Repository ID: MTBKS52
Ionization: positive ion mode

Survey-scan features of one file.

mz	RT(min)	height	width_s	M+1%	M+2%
338.348	15.29	2.6e1	5	-	-
636.651	15.29	2.3e1	5	-	-
596.599	15.29	2.3e1	4	-	-
610.608	15.29	2.2e1	5	-	-
646.626	15.29	1.6e1	11	-	-
371.115	15.29	1.2e1	5	-	-
101.963	15.29	1.1e1	5	-	-
592.580	15.30	2.8e1	9	-	-
523.501	15.30	1.5e1	5	-	-
149.022	15.30	7.1e0	5	-	-
117.964	15.31	2.4e1	9	-	-
113.518	15.31	2.1e1	10	-	-
100.957	15.31	1.8e1	8	-	-
630.576	15.31	1.6e1	6	-	-
632.617	15.31	1.6e1	4	-	-
136.024	15.31	1.5e1	7	-	-
480.462	15.31	1.4e1	4	-	-
523.513	15.31	1.3e1	4	-	-
484.495	15.31	1.3e1	10	-	-
124.090	15.31	9.3e0	5	-	-
507.271	15.31	3.0e1	6	-	-
594.607	15.31	2.8e1	5	-	-
244.889	15.31	2.0e1	5	-	-
482.471	15.31	1.5e1	6	-	-
524.526	15.32	2.7e1	7	-	-
568.587	15.32	1.9e1	5	-	-
588.553	15.32	1.9e1	5	-	-
582.597	15.32	1.9e1	4	-	-
672.663	15.32	1.3e1	4	-	-
207.026	15.32	9.3e0	4	-	-
125.975	15.32	8.1e0	3	-	-
112.109	15.32	7.2e0	5	-	-
128.951	15.32	7.1e0	4	-	-
101.010	15.33	3.5e1	24	-	-
117.961	15.33	1.8e1	7	-	-
572.518	15.33	1.5e1	7	-	-
532.489	15.33	1.5e1	4	-	-
111.281	15.33	1.2e1	21	-	-
242.898	15.33	5.5e0	5	-	-
524.516	15.34	3.3e1	5	-	-
578.553	15.34	3.1e1	6	-	-
156.994	15.34	2.1e1	8	-	-
167.983	15.34	1.3e1	3	-	-
619.588	15.34	1.1e1	4	-	-
182.191	15.34	9.1e0	4	-	-
111.911	15.34	8.7e0	3	-	-
111.953	15.35	1.2e1	3	-	-
112.084	15.35	9.1e0	8	-	-
596.609	15.36	2.2e1	6	-	-
508.493	15.36	2.1e1	4	-	-
137.965	15.36	1.8e1	4	-	-
605.581	15.36	1.3e1	6	-	-
587.530	15.36	1.0e1	4	-	-
566.567	15.37	3.2e1	11	-	-
554.559	15.37	2.9e1	5	-	-
648.650	15.37	2.0e1	9	-	-
588.553	15.37	1.9e1	5	-	-
140.962	15.37	1.7e1	3	-	-
110.019	15.37	2.4e1	4	-	-
124.963	15.37	1.0e1	5	-	-
450.379	15.37	9.1e0	6	-	-
534.499	15.38	2.0e1	4	-	-
498.496	15.38	1.5e1	3	-	-
662.683	15.38	1.0e1	4	-	-
548.519	15.39	2.7e1	4	55	-
565.562	15.39	1.9e1	4	-	-
167.990	15.39	1.4e1	9	-	-
142.995	15.40	3.5e1	6	-	-
616.593	15.40	2.2e1	3	-	-
704.707	15.40	1.2e1	3	-	-
468.437	15.40	1.1e1	4	-	-
207.019	15.40	1.1e1	6	-	-
492.480	15.40	7.1e0	8	-	-
383.285	15.40	6.1e0	4	-	-
594.593	15.41	2.9e1	3	-	-
604.594	15.41	2.5e1	9	-	-
101.967	15.41	1.4e1	4	-	-
674.669	15.41	1.4e1	9	-	-
927.242	15.41	1.4e1	4	-	-
608.615	15.42	3.6e1	6	-	-
522.500	15.42	2.9e1	2	-	-
146.988	15.42	2.9e1	4	-	-
244.885	15.42	2.8e1	4	-	-
241.887	15.42	2.2e1	4	-	-
546.507	15.42	1.8e1	6	-	-
621.615	15.42	1.2e1	4	-	-
112.190	15.42	8.1e0	5	-	-
110.020	15.42	2.4e1	8	-	-
494.816	15.42	2.2e1	5	-	-
708.619	15.42	8.1e0	4	-	-
582.597	15.43	2.3e1	4	-	-
560.524	15.43	1.5e1	5	-	-
470.477	15.43	1.0e1	5	-	-
610.628	15.44	2.2e1	8	-	-
124.090	15.44	7.1e0	6	-	-
624.646	15.45	2.0e1	9	-	-
535.507	15.45	1.8e1	5	-	-
183.968	15.45	1.8e1	5	-	-
137.970	15.45	1.3e1	3	-	-
258.905	15.45	1.3e1	8	-	-
637.332	15.45	9.1e0	4	-	-
524.518	15.46	3.2e1	11	-	-
602.577	15.46	2.1e1	7	-	-
103.960	15.46	2.0e1	14	-	-
520.487	15.46	1.8e1	5	-	-
591.574	15.46	1.7e1	5	-	-
603.561	15.46	1.4e1	5	-	-
686.671	15.46	1.0e1	4	-	-
671.640	15.46	8.1e0	6	-	-
536.517	15.47	3.3e1	18	-	-
145.956	15.47	3.1e1	7	-	-
506.468	15.47	1.8e1	12	-	-
158.966	15.47	1.6e1	3	-	-
690.702	15.47	1.3e1	4	-	-
273.172	15.47	1.3e1	2	-	-
527.533	15.47	1.2e1	5	-	-
105.956	15.47	7.1e0	4	-	-
101.012	15.48	3.7e1	16	-	-
138.980	15.48	3.0e1	3	-	-
102.128	15.48	1.6e1	6	-	-
613.559	15.48	1.4e1	4	-	-
548.519	15.48	3.0e1	6	-	-
594.610	15.48	2.8e1	4	-	-
637.650	15.48	1.8e1	9	-	-
712.640	15.48	9.7e0	4	-	-
639.174	15.49	1.2e1	3	-	-
282.908	15.49	9.1e0	4	-	-
443.344	15.49	8.1e0	5	-	-
454.432	15.49	6.1e0	5	-	-
592.587	15.50	3.0e1	5	-	-
604.574	15.50	2.9e1	7	-	-
522.497	15.50	2.1e1	4	-	-
131.532	15.50	9.5e0	7	-	-
109.523	15.50	8.1e0	7	-	-
580.578	15.51	2.9e1	3	-	-
556.568	15.51	1.4e1	6	-	-
178.994	15.51	9.1e0	6	-	-
510.509	15.52	2.8e1	9	-	-
113.971	15.52	9.1e0	5	-	-
576.560	15.53	3.3e1	7	-	-
554.560	15.53	3.2e1	4	-	-
494.811	15.53	2.4e1	4	-	-
558.507	15.53	1.3e1	4	-	-
313.909	15.53	1.3e1	5	-	-
541.217	15.53	7.1e0	5	-	-
508.269	15.53	6.1e0	4	-	-
610.639	15.53	2.5e1	3	-	-
313.272	15.53	1.5e1	5	-	-
568.579	15.54	3.1e1	5	-	-
138.977	15.54	2.3e1	5	-	-
658.633	15.54	1.5e1	14	-	-
644.626	15.54	1.5e1	4	-	-
526.528	15.55	2.4e1	11	-	-
676.691	15.55	2.4e1	5	-	-
521.472	15.55	1.3e1	3	-	-
217.112	15.55	1.1e1	3	-	-
102.508	15.55	1.0e1	10	-	-
660.655	15.56	2.3e1	3	-	-
512.529	15.56	2.3e1	8	-	-
715.182	15.56	1.5e1	5	-	-
225.003	15.56	1.0e1	5	-	-
661.622	15.56	7.1e0	5	-	-
636.638	15.57	2.7e1	10	-	-
674.652	15.57	1.8e1	4	-	-
117.958	15.57	1.2e1	5	-	-
145.960	15.58	3.3e1	6	-	-
536.519	15.58	3.3e1	3	-	-
522.509	15.58	2.6e1	5	-	-
589.561	15.58	1.5e1	3	-	-
678.679	15.58	1.5e1	8	-	-
110.911	15.58	5.9e0	4	-	-
142.994	15.59	2.6e1	7	-	-
646.627	15.59	2.2e1	5	-	-
586.539	15.59	1.9e1	6	-	-
633.623	15.59	1.9e1	4	-	-
587.540	15.59	1.7e1	3	-	-
616.586	15.59	2.6e1	4	-	-
518.478	15.59	1.6e1	6	-	-
147.944	15.59	1.3e1	2	-	-
604.581	15.60	3.6e1	5	-	-
558.520	15.60	9.1e0	6	-	-
590.565	15.61	3.6e1	7	-	-
498.510	15.61	2.4e1	2	-	-
660.642	15.61	2.1e1	4	-	-
109.520	15.61	9.1e0	7	-	-
138.981	15.62	2.4e1	6	-	-
542.570	15.62	1.5e1	7	-	-
112.093	15.62	1.1e1	4	-	-
247.875	15.62	9.1e0	5	-	-
648.646	15.63	2.5e1	5	-	-
385.345	15.63	1.8e1	10	-	-
137.964	15.63	1.6e1	7	-	-
541.558	15.63	1.4e1	5	-	-
634.628	15.64	3.0e1	5	-	-
537.521	15.64	2.0e1	6	-	-
598.631	15.64	1.5e1	6	-	-
494.489	15.64	1.2e1	5	-	-
728.710	15.64	7.1e0	7	-	-
453.794	15.64	2.8e1	4	-	-
622.620	15.64	2.7e1	5	-	-
284.909	15.64	2.7e1	6	-	-
579.570	15.64	2.0e1	4	-	-
927.254	15.64	1.8e1	4	67	-
102.128	15.64	1.7e1	9	-	-
607.616	15.65	2.1e1	7	-	-
207.022	15.65	6.1e0	4	-	-
648.623	15.66	2.5e1	4	-	-
102.092	15.66	1.1e1	3	-	-
567.573	15.67	2.2e1	9	-	-
546.506	15.67	2.1e1	4	-	-
534.506	15.67	1.8e1	3	-	-
611.644	15.67	1.8e1	6	-	-
101.964	15.67	1.2e1	6	-	-
125.974	15.67	6.1e0	4	-	-
624.637	15.68	2.7e1	7	-	-
407.332	15.68	2.4e1	4	-	-
660.653	15.68	2.1e1	7	-	-
525.508	15.68	1.8e1	6	-	-
597.621	15.68	1.3e1	3	-	-
615.570	15.68	1.0e1	4	-	-
492.439	15.68	8.1e0	4	-	-
149.027	15.69	1.0e1	8	-	-
495.480	15.69	9.1e0	4	-	-
582.595	15.70	2.6e1	6	-	-
565.554	15.70	2.5e1	6	-	-
101.012	15.70	2.1e1	11	-	-
549.509	15.70	1.9e1	4	-	-
484.493	15.70	1.1e1	3	-	-
576.547	15.70	3.5e1	19	-	-
604.586	15.70	2.7e1	4	-	-
630.595	15.70	2.3e1	9	-	-
577.555	15.70	2.2e1	8	-	-
651.661	15.70	2.0e1	11	-	-
548.524	15.71	3.2e1	11	-	-
570.607	15.71	1.3e1	3	-	-
682.640	15.71	9.1e0	6	-	-
704.712	15.71	9.1e0	4	-	-
841.526	15.72	2.9e1	6	-	-
686.660	15.72	1.4e1	4	-	-
642.615	15.72	1.3e1	5	-	-
533.507	15.72	1.1e1	5	-	-
720.741	15.72	9.1e0	6	-	-
522.508	15.73	3.3e1	10	-	-
602.559	15.73	2.8e1	5	-	-
114.020	15.73	1.5e1	8	-	-
539.538	15.73	1.4e1	3	-	-
482.838	15.73	7.1e0	5	-	-
607.604	15.74	2.0e1	5	-	-
136.023	15.74	1.1e1	8	-	-
454.438	15.74	8.1e0	3	-	-
636.651	15.75	2.8e1	8	-	-
623.635	15.75	2.0e1	5	-	-
674.666	15.75	1.8e1	4	-	-
138.976	15.75	1.8e1	4	-	-
100.963	15.75	1.6e1	4	-	-
694.719	15.75	1.3e1	4	-	-
470.479	15.75	1.2e1	7	-	-
672.649	15.75	1.2e1	3	-	-
559.494	15.75	9.1e0	3	-	-
430.427	15.75	4.1e0	4	-	-
536.525	15.76	3.2e1	7	-	-
610.621	15.76	2.9e1	5	-	-
608.623	15.77	3.0e1	4	-	-
664.672	15.77	2.7e1	3	-	-
539.549	15.77	2.0e1	3	-	-
512.522	15.77	1.8e1	4	-	-
273.172	15.77	1.4e1	5	-	-
546.500	15.77	1.2e1	4	-	-
620.608	15.78	3.4e1	4	-	-
524.513	15.78	3.3e1	8	-	-
142.995	15.78	2.2e1	9	-	-
138.987	15.78	1.1e1	4	-	-
157.087	15.78	8.1e0	5	-	-
604.593	15.79	2.8e1	4	-	-
609.604	15.79	2.4e1	5	-	-
354.200	15.79	1.7e1	3	-	-
575.540	15.79	1.6e1	4	-	-
644.646	15.79	1.3e1	4	-	-
137.970	15.79	1.1e1	6	-	-
517.435	15.79	7.1e0	4	-	-
397.210	15.80	2.9e1	5	-	-
660.640	15.80	2.5e1	3	-	-
633.615	15.80	1.7e1	6	-	-
482.474	15.80	1.6e1	6	-	-
528.552	15.80	1.2e1	6	-	-
601.530	15.81	1.4e1	5	-	-
579.557	15.81	2.3e1	5	-	-
587.540	15.81	2.2e1	8	-	-
468.462	15.81	1.1e1	3	-	-
183.962	15.81	9.4e0	7	-	-
646.624	15.82	2.3e1	6	-	-
666.687	15.82	1.5e1	5	-	-
286.905	15.82	1.5e1	6	-	-
928.225	15.82	1.3e1	5	-	-
217.107	15.82	1.2e1	5	-	-
734.724	15.82	9.1e0	4	-	-
646.644	15.83	2.6e1	6	-	-
496.489	15.83	1.9e1	3	-	-
619.598	15.83	1.8e1	4	-	-
600.553	15.83	1.5e1	5	-	-
631.596	15.83	1.2e1	3	-	-
244.888	15.84	1.4e1	5	-	-
102.130	15.85	2.5e1	17	-	-
617.580	15.85	2.3e1	3	-	-
678.669	15.85	2.1e1	5	58	-
100.961	15.85	1.3e1	9	-	-
550.526	15.86	3.6e1	7	-	-
593.591	15.86	2.7e1	4	-	-
101.012	15.86	2.5e1	7	-	-
241.894	15.86	1.3e1	7	-	-
515.542	15.86	4.1e0	4	-	-
526.538	15.86	2.9e1	14	-	-
101.508	15.86	1.9e1	14	-	-
640.650	15.86	1.2e1	6	-	-
147.943	15.86	1.2e1	5	-	-
505.439	15.86	8.1e0	4	-	-
562.542	15.87	3.4e1	11	-	-
137.968	15.87	1.1e1	7	-	-
545.487	15.87	7.1e0	5	-	-
112.970	15.87	6.1e0	2	-	-
647.653	15.88	1.7e1	3	-	-
639.656	15.88	1.5e1	6	-	-
624.633	15.89	2.6e1	4	-	-
100.015	15.89	2.2e1	4	-	-
651.662	15.89	1.8e1	3	-	-
453.792	15.89	1.6e1	16	-	-
518.481	15.89	1.0e1	5	-	-
499.519	15.89	8.1e0	3	-	-
112.083	15.89	8.1e0	5	-	-
927.268	15.90	2.1e1	3	-	-
464.412	15.90	7.2e0	6	-	-
516.472	15.91	1.0e1	5	-	-
613.660	15.91	5.1e0	4	-	-
707.522	15.91	8.1e0	4	-	-
182.192	15.92	1.7e1	3	-	-
527.549	15.92	9.1e0	6	-	-
594.585	15.93	3.4e1	3	-	-
648.652	15.93	3.2e1	10	-	-
524.527	15.93	3.0e1	8	-	-
660.635	15.93	2.9e1	6	-	-
607.594	15.93	2.6e1	9	-	-
138.983	15.93	1.6e1	7	-	-
103.960	15.93	1.6e1	12	-	-
542.570	15.93	1.4e1	7	-	-
673.646	15.93	1.3e1	6	-	-
644.611	15.94	2.1e1	5	-	-
668.622	15.94	1.8e1	7	-	-
563.527	15.94	1.7e1	5	-	-
688.664	15.94	1.5e1	11	-	-
704.702	15.94	1.2e1	4	-	-
522.516	15.95	2.8e1	7	-	-
553.557	15.95	2.4e1	13	-	-
603.550	15.95	2.0e1	5	-	-
498.527	15.95	2.0e1	5	-	-
702.683	15.95	1.8e1	7	-	-
716.713	15.95	1.0e1	4	-	-
708.733	15.95	9.1e0	4	-	-
109.518	15.95	5.1e0	5	-	-
520.483	15.96	2.0e1	4	-	-
105.956	15.96	1.3e1	5	-	-
589.571	15.96	1.3e1	6	-	-
632.615	15.97	3.3e1	15	-	-
564.554	15.97	3.3e1	4	-	-
686.665	15.97	1.3e1	9	-	-
601.539	15.97	1.3e1	6	-	-
101.008	15.97	8.1e0	4	-	-
513.522	15.97	8.1e0	7	-	-
638.653	15.97	3.1e1	7	-	-
577.553	15.97	1.9e1	5	-	-
572.526	15.97	1.4e1	3	-	-
576.559	15.99	3.7e1	5	-	-
692.698	15.99	2.5e1	6	-	-
688.677	15.99	1.8e1	5	-	-
645.584	15.99	1.5e1	4	-	-
602.561	16.00	3.5e1	9	60	-
636.639	16.00	3.0e1	9	-	-
548.516	16.00	2.9e1	15	-	-
634.633	16.01	3.3e1	13	-	-
512.523	16.01	2.6e1	8	-	-
619.601	16.01	1.7e1	6	-	-
468.448	16.01	8.1e0	6	-	-
505.442	16.01	6.1e0	3	-	-
556.567	16.02	1.9e1	6	-	-
115.964	16.02	1.3e1	3	-	-
228.200	16.02	1.2e1	3	-	-
341.918	16.02	5.1e0	6	-	-
406.335	16.02	3.1e1	6	-	-
550.526	16.02	3.0e1	7	-	-
534.510	16.02	1.9e1	5	-	-
339.350	16.02	1.9e1	8	-	-
712.692	16.02	1.2e1	5	-	-
110.016	16.02	9.1e0	8	-	-
721.550	16.02	6.1e0	4	-	-
145.957	16.03	2.2e1	6	-	-
520.489	16.03	1.9e1	7	-	-
598.532	16.03	1.5e1	3	-	-
102.091	16.03	1.1e1	6	-	-
544.486	16.03	9.1e0	7	-	-
551.531	16.04	2.5e1	6	-	-
522.500	16.04	2.4e1	5	-	-
